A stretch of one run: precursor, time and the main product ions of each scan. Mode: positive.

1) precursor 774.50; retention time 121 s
(772.6391 34)|(766.7484 41)|(762.8328 37)|(744.4410 34)|(740.4607 41)|(738.4714 32)|(724.4727 46)|(722.4797 51)
(684.5051 34)|(682.4973 40)|(680.4970 64)|(678.5095 36)|(668.5260 45)|(666.5257 72)|(664.5211 73)|(662.5378 46)
(624.5327 36)|(620.5436 51)|(610.5577 38)|(608.5649 69)|(606.5689 81)|(604.5686 73)|(564.5852 42)|(550.6040 48)
(548.6097 94)|(546.6131 66)|(492.6509 36)|(488.6527 59)|(432.6935 59)|(430.6943 62)|(372.7380 33)|(359.0287 100)
(304.9699 61)|(256.8188 35)|(203.0513 78)|(135.0001 50)

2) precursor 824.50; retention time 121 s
(822.7864 36)|(821.7578 25)|(820.7824 53)|(816.3814 32)|(814.8738 55)|(814.4054 31)|(812.3914 34)|(810.4113 27)
(804.4155 32)|(802.4232 39)|(800.4269 27)|(799.6548 25)|(786.4301 33)|(784.4467 27)|(782.4337 29)|(780.4514 28)
(746.4509 28)|(734.4726 25)|(724.4890 24)|(722.4813 24)|(720.5071 25)|(666.5339 29)|(664.5322 25)|(648.8265 29)
(606.5664 37)|(548.6115 29)|(488.6535 28)|(432.6881 24)|(383.1145 39)|(359.0257 89)|(315.0030 25)|(304.9767 31)
(219.0276 37)|(203.0521 100)|(150.9756 24)|(135.0012 37)

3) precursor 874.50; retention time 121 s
(872.8502 43)|(869.5153 40)|(867.8944 48)|(867.4701 32)|(864.4763 38)|(863.8107 40)|(861.5424 44)|(856.4828 35)
(854.7192 47)|(853.5989 49)|(852.3095 31)|(851.2914 44)|(850.4717 32)|(802.4244 51)|(800.4146 45)|(798.4246 54)
(784.4437 86)|(782.4426 73)|(780.4587 100)|(778.4402 48)|(770.6382 49)|(742.7553 38)|(740.4536 34)|(720.5722 33)
(694.6019 34)|(682.5037 38)|(680.5006 33)|(652.8198 51)|(562.5930 46)|(426.7997 32)|(386.0776 32)|(362.9378 35)
(359.0350 81)|(304.9763 42)|(203.0511 98)|(135.0023 54)

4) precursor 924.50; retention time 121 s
(921.7958 47)|(920.8025 42)|(920.5705 45)|(918.6683 39)|(916.3750 45)|(915.5804 66)|(910.5093 46)|(907.6255 32)
(906.5137 46)|(904.5479 51)|(903.5580 35)|(902.5388 37)|(900.7737 41)|(878.4874 53)|(858.6168 37)|(832.5994 40)
(816.4053 55)|(814.3866 35)|(802.4030 41)|(800.4248 75)|(798.4345 66)|(798.3843 32)|(796.4064 100)|(794.3932 39)
(786.4310 58)|(784.4335 52)|(759.6269 35)|(708.7919 37)|(684.5088 37)|(683.7747 38)|(606.5704 44)|(604.5518 33)
(548.6089 31)|(359.0278 72)|(203.0518 39)|(135.0049 31)

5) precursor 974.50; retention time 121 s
(972.7037 57)|(971.6503 37)|(970.6066 37)|(970.3134 39)|(969.6533 54)|(968.3195 37)|(964.5344 37)|(963.7255 37)
(962.5900 37)|(960.6089 67)|(960.3257 62)|(958.5900 62)|(958.3242 54)|(956.7195 55)|(956.6087 35)|(956.2920 35)
(954.3449 70)|(952.6988 83)|(950.6297 68)|(874.5179 35)|(847.8367 38)|(838.7489 38)|(814.3894 51)|(804.4075 43)
(802.4186 41)|(800.4248 78)|(798.4261 91)|(796.4285 61)|(786.4291 36)|(784.4473 76)|(782.4473 73)|(780.4496 100)
(778.4658 63)|(383.1226 43)|(359.0338 47)|(203.0533 87)

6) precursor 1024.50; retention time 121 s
(1022.3382 35)|(1020.2454 22)|(1018.2810 31)|(1016.2878 36)|(1014.2737 48)|(1012.6416 48)|(1012.3657 24)|(1010.4227 25)
(1008.4718 38)|(1005.4834 27)|(984.4177 24)|(938.7200 20)|(917.5994 21)|(909.6561 23)|(904.5358 41)|(890.5461 32)
(889.5453 19)|(857.5377 21)|(836.4865 19)|(824.6841 19)|(812.4260 29)|(804.3928 20)|(802.4059 37)|(800.4133 71)
(798.4159 50)|(796.4240 41)|(794.4371 28)|(786.4326 35)|(784.4269 45)|(782.4411 100)|(780.4393 61)|(778.4429 65)
(776.4557 25)|(383.1190 23)|(359.0273 19)|(203.0506 43)

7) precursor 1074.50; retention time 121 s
(1072.3107 39)|(1071.3309 45)|(1070.3420 35)|(1069.7085 45)|(1068.3320 41)|(1065.7566 43)|(1061.6008 37)|(1060.4026 62)
(1059.7209 39)|(1059.4664 35)|(1058.3055 39)|(1057.5431 35)|(1055.4960 43)|(1053.6646 47)|(1051.1874 54)|(1050.7499 39)
(1045.0336 35)|(980.2482 33)|(976.2918 60)|(972.2792 52)|(956.3189 35)|(890.5546 59)|(877.5286 34)|(852.4718 40)
(838.4949 48)|(834.5002 100)|(818.3683 36)|(800.4152 47)|(798.4322 59)|(796.4268 49)|(794.4195 39)|(784.4291 67)
(780.4609 57)|(359.0321 54)|(219.0247 46)|(203.0517 53)

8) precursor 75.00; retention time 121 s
(72.0796 7)|(71.0642 1)|(70.0645 4)|(69.0442 3)|(67.0540 1)|(65.0367 1)|(63.9965 1)|(62.0435 2)
(61.0396 23)|(60.7048 1)|(60.0434 100)|(59.8591 4)|(59.0574 58)|(58.8743 2)|(58.0660 2)|(57.0563 6)
(56.0506 6)|(55.0528 9)|(53.0390 3)|(53.0017 3)

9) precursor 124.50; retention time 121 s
(121.0267 4)|(119.0885 6)|(118.0869 80)|(117.0669 8)|(116.0713 12)|(114.0643 22)|(111.0904 4)|(105.0673 4)
(104.1064 8)|(104.0540 4)|(102.0537 11)|(98.0946 5)|(91.0541 9)|(90.0543 6)|(86.0620 4)|(85.0791 12)
(84.0805 64)|(84.0440 5)|(83.0584 6)|(82.9455 5)|(80.9473 13)|(77.0380 9)|(72.0806 88)|(71.0614 28)
(70.0650 100)|(68.0496 4)|(65.0378 11)|(61.0385 9)|(61.0097 13)|(60.0451 39)|(59.0715 20)|(58.0648 94)
(57.0569 11)|(56.0490 33)|(55.0540 49)|(55.0226 4)

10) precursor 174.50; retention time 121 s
(171.0765 8)|(166.0833 9)|(163.1155 13)|(163.0509 12)|(162.1132 70)|(162.0543 8)|(161.0680 5)|(160.1357 5)
(159.0888 5)|(158.1001 21)|(157.0975 100)|(156.0820 5)|(149.0254 5)|(145.0499 8)|(143.1182 7)|(135.0024 35)
(130.0854 9)|(130.0502 5)|(127.0370 5)|(118.0852 17)|(117.0727 4)|(116.0702 22)|(111.0897 8)|(110.0688 7)
(103.0378 12)|(85.0277 17)|(84.0787 10)|(84.0439 6)|(82.9440 5)|(80.9460 20)|(71.0670 8)|(70.0637 98)
(60.0797 9)|(59.0598 10)|(58.0640 6)|(56.0483 6)

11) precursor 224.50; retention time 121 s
(220.1829 10)|(219.1762 9)|(217.1234 4)|(216.1355 3)|(215.1443 3)|(214.0915 3)|(207.0354 3)|(205.1591 18)
(205.0602 5)|(204.0583 11)|(203.1426 5)|(203.0530 100)|(191.0397 7)|(187.0585 4)|(179.0813 3)|(171.0672 3)
(162.0512 9)|(159.0670 4)|(158.0950 4)|(157.0976 18)|(149.0218 9)|(145.1038 6)|(144.1015 36)|(136.0066 3)
(135.0032 90)|(133.1019 3)|(129.0686 4)|(127.1196 4)|(121.0304 3)|(116.0692 3)|(96.9209 3)|(95.0848 3)
(90.9761 4)|(82.9421 5)|(80.9459 12)|(70.0640 6)

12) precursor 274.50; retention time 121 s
(267.0587 5)|(263.1343 3)|(262.1278 13)|(258.1098 11)|(235.2019 3)|(225.0340 3)|(221.0176 11)|(216.1230 4)
(205.0827 7)|(204.0558 4)|(203.0514 36)|(201.0496 3)|(198.8601 5)|(196.8669 4)|(194.0219 5)|(165.0108 4)
(164.9199 6)|(162.0483 25)|(161.0935 4)|(160.0335 5)|(150.9746 13)|(150.0237 12)|(149.0221 100)|(140.9012 3)
(138.9049 4)|(136.0039 4)|(135.0014 80)|(124.9977 6)|(121.0259 4)|(118.0844 4)|(104.9909 3)|(104.1053 10)
(96.9200 4)|(90.9760 3)|(82.9441 10)|(80.9466 29)

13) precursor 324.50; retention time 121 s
(315.0038 4)|(304.9734 4)|(302.1169 6)|(301.1421 3)|(280.0958 2)|(270.9734 2)|(260.9509 2)|(258.9775 2)
(252.9182 2)|(250.9199 3)|(247.0165 3)|(214.0059 3)|(204.0545 2)|(203.0527 27)|(202.9935 2)|(198.8622 2)
(196.8632 2)|(194.9621 2)|(194.0218 6)|(192.9617 2)|(192.0392 2)|(191.0400 5)|(174.0120 2)|(164.9201 4)
(162.0493 16)|(160.0311 3)|(150.9759 8)|(150.0137 2)|(140.9038 2)|(138.9052 3)|(136.0051 3)|(135.0016 100)
(134.0183 2)|(96.9205 3)|(82.9447 3)|(80.9473 11)

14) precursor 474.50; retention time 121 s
(447.1216 9)|(446.1246 9)|(445.1186 22)|(429.0860 13)|(375.0097 7)|(369.1223 12)|(364.9384 11)|(362.9347 13)
(359.0319 43)|(342.0173 10)|(341.0167 25)|(315.0082 16)|(314.7816 10)|(310.8768 7)|(308.8831 9)|(306.9730 10)
(304.9770 30)|(270.9774 9)|(258.8181 7)|(256.8207 19)|(254.8246 17)|(252.9223 9)|(250.9222 12)|(247.0193 11)
(221.0846 15)|(207.0322 11)|(203.0555 8)|(198.8644 10)|(196.8661 12)|(194.0237 15)|(191.0422 9)|(162.0496 19)
(150.9786 17)|(147.0669 8)|(135.0028 100)|(80.9469 8)

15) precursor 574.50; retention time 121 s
(534.9064 11)|(481.8791 10)|(480.8540 11)|(444.0340 10)|(416.9894 16)|(386.0783 15)|(375.0000 10)|(374.7405 17)
(372.7413 14)|(364.9380 18)|(362.9364 22)|(360.0352 11)|(359.0319 88)|(335.9133 10)|(332.0274 11)|(320.9528 13)
(315.0058 35)|(310.8781 9)|(308.8802 12)|(306.9769 25)|(304.9779 58)|(280.0946 12)|(276.9318 13)|(258.8180 10)
(256.8238 18)|(254.8279 15)|(250.9228 17)|(247.0189 20)|(203.0527 20)|(198.8648 9)|(196.8674 12)|(194.0256 9)
(191.0419 15)|(162.0518 23)|(150.9786 39)|(135.0040 100)

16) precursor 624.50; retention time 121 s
(613.1808 12)|(612.1860 24)|(611.1865 35)|(610.1870 63)|(606.5842 14)|(534.9114 18)|(532.9087 21)|(490.8865 13)
(490.6530 14)|(432.6945 14)|(430.6949 15)|(426.8037 14)|(416.9878 20)|(386.0710 14)|(372.7367 17)|(364.9316 16)
(362.9341 25)|(360.0349 14)|(359.0327 100)|(355.0717 46)|(315.0075 28)|(308.8837 18)|(306.9739 19)|(304.9763 68)
(258.8193 18)|(256.8227 26)|(254.8243 18)|(250.9246 14)|(247.0179 20)|(221.0845 12)|(203.0556 25)|(196.8654 14)
(191.0425 14)|(162.0514 18)|(150.9779 36)|(135.0044 80)

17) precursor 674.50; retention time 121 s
(670.7057 18)|(666.7867 16)|(656.7106 16)|(654.8317 16)|(654.7138 21)|(650.8119 16)|(586.9566 18)|(544.7004 14)
(540.8144 19)|(538.8062 20)|(532.9061 14)|(488.6519 16)|(484.7621 15)|(480.8419 15)|(478.8510 15)|(429.0871 19)
(416.9939 18)|(386.0744 21)|(375.0041 15)|(364.9348 14)|(362.9296 32)|(360.0325 14)|(359.0303 100)|(320.9486 21)
(315.0031 23)|(310.8691 19)|(308.8750 23)|(306.9699 23)|(304.9709 62)|(256.8185 18)|(254.8236 16)|(247.0139 14)
(203.0549 35)|(162.0479 19)|(150.9723 27)|(135.0015 65)

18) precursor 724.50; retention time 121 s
(722.9250 13)|(720.5822 15)|(719.8005 13)|(714.6707 12)|(712.7764 17)|(712.6602 15)|(710.7814 26)|(708.7781 24)
(706.8757 26)|(704.8709 26)|(702.8647 15)|(618.8920 15)|(592.8495 18)|(590.8676 19)|(588.9625 12)|(586.9606 15)
(548.6113 16)|(542.7099 14)|(532.9045 15)|(484.7555 14)|(416.9870 12)|(386.0821 14)|(375.0077 15)|(364.9285 22)
(362.9276 20)|(359.0304 100)|(315.0024 21)|(308.8831 14)|(306.9725 22)|(304.9716 52)|(247.0149 20)|(219.0244 13)
(203.0520 27)|(191.0390 16)|(150.9755 13)|(135.0009 49)

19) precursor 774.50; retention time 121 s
(772.6652 26)|(766.7484 27)|(762.8409 37)|(758.2188 22)|(740.4651 29)|(738.4747 25)|(724.4900 48)|(722.4912 32)
(682.5058 39)|(680.4991 37)|(668.5256 38)|(666.5284 71)|(664.5269 73)|(662.5372 41)|(626.5378 25)|(622.5449 38)
(610.5618 31)|(608.5646 42)|(606.5695 83)|(604.5651 56)|(550.6099 42)|(548.6101 60)|(546.6120 45)|(534.9016 24)
(492.6538 29)|(490.6541 73)|(488.6595 43)|(486.6639 26)|(432.6894 47)|(430.6983 44)|(383.1187 25)|(364.9349 26)
(359.0334 100)|(304.9768 54)|(203.0512 62)|(135.0043 43)

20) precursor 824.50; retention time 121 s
(822.8058 32)|(820.7921 52)|(816.3833 30)|(814.8975 28)|(814.4017 29)|(813.6832 34)|(812.3865 40)|(811.0045 21)
(806.5747 26)|(802.4125 49)|(800.6797 25)|(800.4274 41)|(786.4561 21)|(784.4495 39)|(782.4590 66)|(780.4599 41)
(778.4460 30)|(758.3965 23)|(748.5259 30)|(724.4910 28)|(722.5021 25)|(706.7948 21)|(684.4858 26)|(682.5042 22)
(664.5358 37)|(663.6022 24)|(662.5341 27)|(550.6108 29)|(534.9100 20)|(359.0298 100)|(304.9737 39)|(203.0530 42)
(135.0023 37)

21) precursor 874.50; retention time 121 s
(872.8665 48)|(869.6216 41)|(868.6453 38)|(868.4581 44)|(864.5190 38)|(862.5764 29)|(860.6249 43)|(854.6835 35)
(853.7296 38)|(852.5051 69)|(851.7234 40)|(850.7842 32)|(803.6653 31)|(800.4333 41)|(798.4219 43)|(796.4288 56)
(786.4546 43)|(784.4408 39)|(782.4464 100)|(780.4682 64)|(778.4478 55)|(774.6553 32)|(760.8358 37)|(758.9304 30)
(743.6402 30)|(724.4759 31)|(716.6805 40)|(710.7026 36)|(709.8285 36)|(681.7985 39)|(680.4951 45)|(666.5361 37)
(642.5267 38)|(359.0318 90)|(304.9753 32)|(203.0542 50)

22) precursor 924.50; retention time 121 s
(921.5869 38)|(920.5609 54)|(915.7177 55)|(915.5805 38)|(914.7628 35)|(913.8587 32)|(912.7340 38)|(908.5116 36)
(907.5261 31)|(906.8187 32)|(906.5204 31)|(904.5287 60)|(878.7098 34)|(856.6192 31)|(832.6259 31)|(812.7358 36)
(802.4342 33)|(800.4065 56)|(798.4108 100)|(796.4187 73)|(794.4141 35)|(790.8694 35)|(786.4543 51)|(784.4456 61)
(780.4462 45)|(774.6190 45)|(770.6630 42)|(682.4966 54)|(668.5166 33)|(666.5282 39)|(383.1167 31)|(359.0312 69)
(304.9803 39)|(219.0281 34)|(203.0506 51)|(135.0035 32)

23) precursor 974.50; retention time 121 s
(972.2939 45)|(970.7640 34)|(970.3146 37)|(967.6716 36)|(964.5972 67)|(962.5719 50)|(962.3258 37)|(960.3043 34)
(959.6211 37)|(958.6068 36)|(956.6592 34)|(956.5724 39)|(956.3172 46)|(955.7327 36)|(952.7027 33)|(952.4059 40)
(902.6155 33)|(884.6395 32)|(812.3749 51)|(802.4125 60)|(800.4088 85)|(798.4151 69)|(796.4092 60)|(794.4170 42)
(790.6049 36)|(788.4285 41)|(786.4379 47)|(784.4322 51)|(782.4471 100)|(780.4444 67)|(778.4499 70)|(772.6473 50)
(608.5523 33)|(383.1176 36)|(359.0266 48)|(203.0516 41)

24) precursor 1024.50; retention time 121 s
(1022.3019 20)|(1021.7125 22)|(1018.6823 23)|(1016.8936 30)|(1016.2861 37)|(1014.6157 24)|(1014.2733 28)|(1012.3731 21)
(1010.3090 34)|(1008.6662 22)|(1008.5956 25)|(1006.6251 29)|(1005.6019 30)|(1004.6240 23)|(1004.3998 23)|(1003.4780 22)
(1002.2745 21)|(1001.6597 25)|(1000.6434 25)|(956.7816 27)|(913.5773 21)|(908.5444 21)|(894.7335 30)|(892.5414 24)
(885.4939 26)|(824.7327 25)|(802.4097 34)|(800.4125 49)|(798.4133 55)|(796.4171 86)|(794.4175 29)|(786.4297 44)
(784.4451 74)|(782.4487 100)|(780.4473 51)|(203.0521 41)

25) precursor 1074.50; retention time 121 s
(1072.4613 69)|(1072.2633 69)|(1070.7322 56)|(1068.7175 61)|(1068.4645 66)|(1067.4330 41)|(1066.6788 56)|(1066.3560 76)
(1064.5259 76)|(1062.4490 51)|(1059.7394 45)|(1058.7323 94)|(1056.7474 40)|(1056.4656 40)|(1055.6608 55)|(1054.6885 83)
(1054.4316 45)|(1051.7085 65)|(1006.5623 54)|(946.6174 43)|(940.5996 53)|(876.6198 41)|(850.4864 41)|(836.5047 54)
(832.5328 62)|(830.5740 45)|(804.4278 39)|(802.4307 70)|(800.4193 51)|(798.4384 95)|(794.4319 73)|(786.4910 39)
(784.4481 50)|(782.4493 100)|(780.4611 54)|(203.0524 41)

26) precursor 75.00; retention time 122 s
(72.0795 8)|(70.0652 8)|(69.0439 4)|(68.0584 1)|(67.0528 1)|(65.0395 2)|(63.9985 1)|(62.0431 3)
(61.0395 35)|(60.0437 100)|(59.8619 6)|(59.0571 78)|(58.0647 3)|(57.0583 9)|(56.0498 6)|(55.0541 9)
(53.0382 2)|(53.0025 4)|(51.0223 4)|(50.0140 1)

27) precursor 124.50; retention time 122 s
(121.0979 4)|(119.0914 5)|(118.0865 74)|(117.0682 6)|(116.0710 13)|(115.0733 5)|(114.0658 15)|(109.0111 4)
(104.1067 5)|(104.0541 6)|(102.0553 12)|(91.0550 5)|(86.0613 5)|(85.0806 10)|(85.0508 6)|(84.0805 61)
(83.0585 6)|(80.9481 15)|(77.0380 4)|(73.0659 5)|(72.0812 73)|(71.0615 23)|(70.0656 91)|(69.0616 5)
(65.0383 4)|(61.0385 9)|(61.0111 10)|(60.0803 5)|(60.0455 33)|(59.0723 27)|(59.0489 10)|(58.0651 100)
(57.0559 11)|(56.0494 30)|(55.0543 40)|(53.0382 4)

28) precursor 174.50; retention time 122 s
(171.0772 7)|(166.0870 9)|(163.1161 9)|(163.0505 7)|(162.1135 75)|(162.0530 5)|(161.0683 6)|(160.0981 5)
(158.1006 20)|(157.0981 100)|(149.0225 7)|(145.0514 7)|(143.1174 6)|(135.0039 33)|(133.0299 4)|(130.0921 7)
(130.0511 8)|(127.0388 4)|(118.0871 13)|(117.0742 5)|(116.0715 21)|(111.0928 6)|(110.0716 5)|(103.0390 14)
(90.9758 4)|(85.0291 13)|(84.0804 13)|(84.0444 8)|(82.9459 7)|(80.9482 18)|(71.0674 5)|(70.0655 97)
(60.0816 11)|(59.0606 8)|(58.0656 6)|(56.0493 7)

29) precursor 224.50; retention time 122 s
(221.0974 3)|(220.1781 4)|(220.0754 3)|(217.1821 3)|(217.1256 3)|(216.1336 3)|(206.1615 4)|(205.1575 14)
(205.0564 5)|(204.0560 13)|(203.1422 5)|(203.0520 100)|(200.1047 3)|(191.0411 7)|(177.1253 3)|(164.9221 4)
(162.0499 9)|(161.0978 3)|(159.0643 3)|(158.9627 3)|(158.0950 5)|(157.0956 23)|(150.9802 4)|(149.0204 13)
(145.1037 6)|(144.1004 41)|(136.0047 3)|(135.0012 93)|(129.0689 3)|(128.0626 3)|(96.9200 5)|(90.9754 4)
(82.9448 3)|(80.9463 12)|(70.0638 5)|(69.0693 3)

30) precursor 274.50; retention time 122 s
(267.0617 12)|(262.1303 20)|(259.1147 4)|(258.1107 18)|(244.1198 6)|(225.0362 5)|(221.0187 15)|(219.0842 4)
(216.1251 7)|(214.0049 5)|(205.0862 6)|(203.0540 46)|(201.0588 4)|(194.0206 9)|(184.0777 5)|(177.0624 4)
(174.0140 5)|(164.9226 8)|(162.0501 43)|(160.0333 7)|(150.9767 20)|(150.0252 14)|(149.0241 94)|(138.9070 5)
(136.0072 5)|(135.0032 100)|(124.9992 5)|(121.0284 5)|(118.0873 4)|(104.9911 6)|(104.1059 13)|(96.9207 5)
(90.9755 4)|(82.9443 15)|(80.9470 40)|(57.0694 4)

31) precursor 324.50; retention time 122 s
(315.0040 3)|(304.9771 4)|(302.1243 7)|(301.1454 5)|(280.0921 4)|(274.0646 2)|(270.9794 5)|(260.9490 3)
(256.8185 3)|(252.9205 2)|(250.9236 3)|(247.0154 4)|(219.0276 3)|(204.0556 3)|(203.0531 40)|(198.8620 3)
(196.8646 2)|(194.9628 3)|(194.0222 10)|(192.9647 3)|(191.0399 7)|(164.9212 7)|(164.0294 2)|(162.0501 21)
(162.0145 2)|(160.0346 5)|(150.9763 13)|(150.0177 3)|(140.9021 3)|(138.9054 3)|(136.0059 5)|(135.0028 100)
(134.0208 2)|(96.9202 3)|(82.9444 4)|(80.9471 10)

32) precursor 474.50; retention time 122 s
(447.1263 8)|(446.1205 9)|(445.1193 23)|(431.0856 8)|(429.0907 17)|(372.7368 8)|(369.1256 12)|(364.9275 12)
(362.9328 13)|(359.0303 43)|(342.0201 10)|(341.0204 33)|(315.0038 12)|(314.7782 9)|(312.7787 10)|(310.8774 10)
(308.8792 9)|(306.9715 10)|(304.9723 26)|(295.1060 8)|(281.0522 10)|(256.8198 18)|(254.8225 11)|(250.9180 18)
(247.0184 12)|(221.0833 12)|(207.0337 11)|(198.8630 12)|(196.8631 14)|(194.0227 12)|(191.0404 13)|(162.0505 21)
(150.9769 22)|(147.0659 9)|(135.0024 100)|(80.9464 11)

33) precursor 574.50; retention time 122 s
(556.8810 10)|(534.9058 10)|(482.8404 12)|(480.8469 17)|(478.8532 12)|(416.9913 11)|(386.0765 11)|(374.7333 13)
(372.7340 11)|(364.9296 16)|(362.9287 22)|(360.0299 17)|(359.0291 91)|(338.9164 12)|(335.9158 11)|(326.8515 11)
(324.8533 9)|(320.9474 13)|(315.0031 31)|(310.8759 12)|(306.9726 21)|(304.9742 57)|(266.8954 11)|(258.8194 12)
(256.8205 21)|(254.8225 18)|(252.9168 11)|(250.9203 11)|(247.0153 22)|(203.0529 20)|(198.8608 9)|(194.0194 12)
(191.0410 18)|(162.0489 25)|(150.9764 35)|(135.0025 100)

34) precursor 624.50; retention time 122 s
(622.5475 14)|(615.1651 16)|(613.1890 22)|(612.1848 40)|(611.1867 58)|(610.1823 82)|(534.9113 17)|(532.9127 27)
(496.8234 14)|(484.7577 15)|(434.6896 14)|(432.6942 21)|(430.6949 21)|(418.0540 18)|(416.9865 17)|(386.0712 16)
(362.9319 22)|(359.0299 100)|(357.0674 17)|(356.0743 21)|(355.0705 62)|(342.0583 15)|(315.0070 30)|(306.9719 25)
(304.9747 64)|(303.9927 13)|(256.8226 26)|(254.8258 25)|(247.0180 17)|(221.0850 19)|(219.0247 15)|(203.0525 61)
(191.0414 18)|(162.0507 19)|(150.9768 34)|(135.0025 93)

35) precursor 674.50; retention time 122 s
(670.7067 13)|(668.7767 13)|(664.8544 19)|(662.8766 15)|(660.6735 15)|(658.7063 12)|(650.8179 15)|(534.8965 17)
(532.9075 15)|(492.6549 13)|(488.6577 16)|(484.7466 13)|(430.6899 14)|(418.9760 12)|(416.9889 16)|(386.0792 14)
(375.0135 13)|(374.7365 14)|(364.9306 15)|(362.9359 16)|(360.0327 13)|(359.0284 100)|(326.8456 13)|(315.0026 28)
(310.8768 15)|(308.8808 15)|(306.9746 27)|(304.9736 50)|(256.8217 24)|(254.8226 16)|(252.9143 12)|(247.0168 15)
(219.0227 15)|(203.0512 34)|(150.9749 29)|(135.0010 76)

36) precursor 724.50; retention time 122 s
(720.5752 13)|(715.7718 17)|(714.6650 16)|(712.8944 13)|(710.7747 15)|(708.7880 21)|(704.8687 18)|(702.8809 14)
(700.9733 14)|(606.8260 13)|(596.7590 15)|(592.8574 15)|(588.9549 17)|(586.9579 27)|(550.6096 14)|(546.6058 14)
(544.6834 13)|(542.7099 16)|(540.8083 13)|(534.9122 16)|(532.9116 14)|(484.8318 16)|(480.8407 17)|(416.9895 21)
(386.0746 16)|(364.9232 15)|(362.9358 28)|(359.0284 100)|(315.0005 21)|(308.8757 13)|(304.9739 49)|(247.0154 14)
(219.0256 23)|(203.0518 44)|(150.9749 19)|(135.0007 54)

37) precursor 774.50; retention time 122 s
(766.7518 26)|(762.8392 39)|(759.2342 25)|(738.4700 23)|(726.4877 28)|(724.4882 36)|(722.4866 41)|(682.4960 47)
(680.5074 27)|(668.5272 37)|(666.5334 47)|(664.5345 39)|(662.5317 35)|(624.5422 27)|(622.5406 30)|(610.5663 24)
(608.5651 42)|(606.5644 54)|(604.5774 41)|(564.5897 39)|(562.5814 29)|(550.6131 48)|(548.6115 52)|(546.6129 38)
(534.9034 27)|(532.9108 23)|(492.6539 30)|(490.6516 54)|(488.6570 51)|(432.6934 41)|(430.6962 34)|(428.7039 24)
(359.0325 100)|(304.9765 38)|(203.0534 35)|(135.0025 35)

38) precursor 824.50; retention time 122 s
(822.7901 25)|(820.8062 43)|(817.8668 28)|(816.8844 32)|(816.3847 30)|(814.3824 23)|(810.3977 26)|(804.4084 27)
(802.4102 35)|(801.8198 21)|(800.4169 29)|(784.4468 32)|(782.4274 30)|(780.4389 46)|(778.4410 24)|(726.4918 25)
(724.4976 24)|(710.7839 21)|(666.5292 27)|(664.5325 28)|(606.5728 22)|(604.5829 23)|(550.6174 23)|(548.6162 24)
(532.9090 22)|(490.6569 28)|(488.6570 34)|(430.6999 22)|(416.9919 23)|(362.9370 28)|(359.0337 100)|(304.9759 55)
(219.0260 25)|(203.0526 54)|(150.9778 20)|(135.0026 40)

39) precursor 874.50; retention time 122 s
(872.8816 33)|(865.7022 25)|(864.7782 36)|(863.7145 35)|(856.6403 42)|(854.4730 43)|(852.7277 39)|(852.4809 64)
(826.6880 35)|(825.5851 32)|(821.5515 29)|(814.3710 49)|(807.6441 29)|(798.4282 45)|(796.4293 42)|(784.4154 44)
(782.4401 66)|(780.4427 50)|(778.4604 31)|(772.6425 33)|(740.4750 28)|(716.5892 37)|(706.5671 32)|(682.5009 38)
(674.6898 26)|(671.6519 31)|(664.5228 30)|(538.8083 30)|(478.8531 26)|(448.6689 27)|(359.0269 100)|(304.9793 31)
(280.0967 25)|(203.0528 68)|(191.0373 30)|(135.0023 39)

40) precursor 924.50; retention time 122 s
(914.5974 71)|(913.5152 39)|(911.7233 43)|(906.6859 59)|(906.5092 32)|(904.5120 39)|(901.8754 34)|(901.7907 35)
(888.6277 35)|(886.6050 50)|(850.4945 48)|(804.4144 33)|(800.4412 35)|(798.7368 33)|(798.4138 85)|(796.4097 100)
(794.4136 33)|(786.4304 60)|(784.4445 99)|(782.4279 44)|(780.4566 33)|(776.4300 33)|(766.7382 34)|(755.5963 47)
(742.4888 53)|(722.5843 32)|(656.7264 33)|(641.0244 33)|(604.5665 48)|(600.6623 32)|(416.9874 47)|(386.0733 34)
(359.0329 75)|(304.9774 48)|(203.0542 51)|(135.0027 38)

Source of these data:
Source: Homo sapiens
Mass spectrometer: TripleTOF 5600+
Method: SWATH positive mode
Material: serum
Clinical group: NASH without carcinoma
Project: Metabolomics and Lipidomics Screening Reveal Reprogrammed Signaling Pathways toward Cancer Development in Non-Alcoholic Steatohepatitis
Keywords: NASH, HCC, Cancer, Metabolomics
